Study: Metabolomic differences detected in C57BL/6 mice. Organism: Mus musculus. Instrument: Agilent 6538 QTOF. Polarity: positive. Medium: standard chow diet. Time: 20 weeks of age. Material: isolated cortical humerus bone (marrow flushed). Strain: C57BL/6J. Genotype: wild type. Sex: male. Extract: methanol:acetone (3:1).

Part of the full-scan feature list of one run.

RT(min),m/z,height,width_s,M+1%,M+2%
4.50,316.206,3.5e4,8,16,-
4.50,188.065,2.4e4,16,12,-
4.50,160.127,2.2e4,7,10,-
4.50,360.232,1.1e4,10,-,-
4.50,345.061,1.1e4,5,-,-
4.52,332.198,1.6e5,8,15,-
4.52,348.169,1.5e5,7,18,7
4.52,310.218,1.3e5,7,16,-
4.52,266.193,1.2e5,7,-,-
4.52,288.174,1.2e5,5,13,2
4.52,304.147,6.7e4,7,16,9
4.52,267.193,1.7e4,8,-,-
4.52,382.276,1.2e4,5,-,-
4.54,392.199,1.1e5,8,20,10
4.54,354.244,6.2e4,10,19,4
4.54,176.159,5.6e4,7,11,-
4.54,436.224,4.4e4,8,19,10
4.54,732.429,3.1e4,10,79,-
4.54,480.247,1.2e4,8,21,-
4.54,226.037,1.2e4,14,-,-
4.57,185.958,3.0e4,10,-,-
4.57,724.937,1.7e4,8,23,-
4.57,692.369,1.1e4,10,63,-
4.63,384.196,3.0e4,10,40,-
4.63,768.959,1.5e4,8,-,-
4.63,762.386,1.5e4,5,-,-
4.63,453.157,1.1e4,19,32,-
4.66,132.075,2.6e5,8,6,-
4.66,154.056,3.6e4,8,4,-
4.66,745.408,2.9e4,10,-,-
4.66,760.467,2.8e4,10,75,-
4.66,114.062,1.3e4,7,-,-
4.68,208.112,1.2e4,8,-,-
4.68,752.986,1.1e4,8,21,-
4.70,754.437,1.1e4,8,64,-
4.72,120.078,2.7e5,8,11,-
4.72,136.074,6.6e4,8,-,-
4.72,103.053,5.5e4,8,-,-
4.72,776.548,3.8e4,10,48,-
4.72,774.534,3.2e4,8,46,-
